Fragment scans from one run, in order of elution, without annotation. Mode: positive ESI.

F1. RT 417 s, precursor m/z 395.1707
• (119.0857,30)
• (145.1013,29)
• (173.0963,30)
• (215.1070,36)
• (229.1225,39)
• (243.1378,31)
• (257.1172,38)
• (271.1329,41)
• (285.1125,30)
• (285.1488,32)
• (289.1433,32)
• (299.1273,45)
• (299.1639,38)
• (313.1431,30)
• (317.1385,52)
• (331.1540,45)
• (345.1332,35)
• (349.1652,30)
• (359.1484,36)
• (363.1439,35)
• (377.1570,52)
• (395.1682,100)

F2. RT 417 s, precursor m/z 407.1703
• (171.1170,13)
• (227.1079,14)
• (241.1229,16)
• (255.1386,14)
• (269.1165,13)
• (269.1534,13)
• (283.1317,17)
• (283.1678,14)
• (287.1269,13)
• (297.1474,13)
• (301.1422,17)
• (311.1263,16)
• (329.1371,22)
• (329.1740,16)
• (343.1553,17)
• (361.1641,16)
• (371.1463,15)
• (371.1877,13)
• (375.1428,16)
• (389.1540,22)
• (389.2040,17)
• (407.1673,100)

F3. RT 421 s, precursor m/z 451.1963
• (95.0493,66)
• (95.0857,63)
• (107.0856,72)
• (109.0654,67)
• (119.0858,62)
• (135.0806,68)
• (157.1009,73)
• (171.1173,68)
• (173.0960,66)
• (189.0909,70)
• (267.1384,62)
• (295.1321,78)
• (309.1476,70)
• (313.1434,67)
• (327.1597,65)
• (355.1549,93)
• (373.1655,100)
• (387.1795,66)
• (401.1555,65)
• (419.1718,70)
• (433.1833,89)
• (447.3462,62)

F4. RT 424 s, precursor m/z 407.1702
• (107.0855,10)
• (241.1227,14)
• (255.1371,12)
• (269.1526,9)
• (283.1320,12)
• (283.1682,9)
• (287.1273,9)
• (301.1423,12)
• (311.1264,10)
• (311.1635,12)
• (315.1580,11)
• (329.1376,17)
• (329.1747,10)
• (343.1532,12)
• (343.1902,13)
• (347.1478,11)
• (361.1643,13)
• (371.1874,13)
• (375.1425,11)
• (389.1540,18)
• (389.2036,13)
• (407.1674,100)

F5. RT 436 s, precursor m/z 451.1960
• (107.0854,63)
• (109.0650,55)
• (109.1013,48)
• (119.0857,47)
• (135.0804,44)
• (145.1013,54)
• (161.0961,48)
• (173.0963,72)
• (243.1383,43)
• (267.1382,47)
• (271.1334,50)
• (281.1172,43)
• (309.1492,43)
• (327.1592,45)
• (338.0772,100)
• (355.1542,53)
• (369.1714,45)
• (373.1652,60)
• (387.1827,45)
• (415.1713,65)
• (419.1739,60)
• (433.1851,56)

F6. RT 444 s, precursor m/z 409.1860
• (95.0857,41)
• (107.0857,52)
• (149.0965,41)
• (171.1171,42)
• (185.0963,40)
• (211.1130,40)
• (215.1069,45)
• (225.1285,48)
• (243.1387,47)
• (253.1236,47)
• (271.1328,44)
• (285.1482,68)
• (313.1432,81)
• (327.1590,45)
• (329.2310,58)
• (331.1537,64)
• (345.1703,58)
• (359.1492,54)
• (373.1642,42)
• (377.1601,57)
• (391.1725,64)
• (409.1889,100)

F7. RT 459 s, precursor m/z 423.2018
• (95.0494,71)
• (107.0858,87)
• (119.0859,69)
• (121.1013,70)
• (159.1171,71)
• (171.1171,73)
• (173.0963,71)
• (215.1079,76)
• (225.1276,74)
• (229.1222,77)
• (239.1071,71)
• (257.1177,69)
• (271.1333,76)
• (285.1487,73)
• (299.1641,80)
• (313.1432,90)
• (327.1591,100)
• (345.1709,94)
• (359.1861,67)
• (373.1670,69)
• (391.1803,71)
• (405.1931,85)

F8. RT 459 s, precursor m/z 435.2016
• (107.0857,58)
• (109.0651,79)
• (119.0856,74)
• (133.1011,55)
• (135.0805,54)
• (157.1017,58)
• (171.1169,58)
• (173.0966,56)
• (189.0923,50)
• (215.1072,53)
• (251.1444,59)
• (297.1484,62)
• (311.1276,53)
• (311.1644,66)
• (325.1429,52)
• (339.1597,79)
• (357.1706,76)
• (371.1860,70)
• (389.1977,56)
• (399.1770,58)
• (403.1792,65)
• (417.1884,100)

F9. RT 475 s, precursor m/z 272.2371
• (95.0858,1)
• (149.0603,1)
• (230.1547,1)
• (254.1890,1)
• (272.2366,100)

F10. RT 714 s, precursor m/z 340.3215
• (95.0854,85)
• (177.0605,97)
• (298.8183,93)
• (308.2365,100)

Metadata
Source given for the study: environmental samples
Mass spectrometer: Q-Exactive
Preparation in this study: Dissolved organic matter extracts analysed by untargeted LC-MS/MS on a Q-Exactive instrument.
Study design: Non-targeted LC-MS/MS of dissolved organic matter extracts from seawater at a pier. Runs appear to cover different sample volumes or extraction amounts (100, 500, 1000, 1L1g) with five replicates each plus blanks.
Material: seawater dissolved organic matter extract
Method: Q-Exactive LC-MS/MS
Project: DOM Scripps Pier - 02162016
Tags: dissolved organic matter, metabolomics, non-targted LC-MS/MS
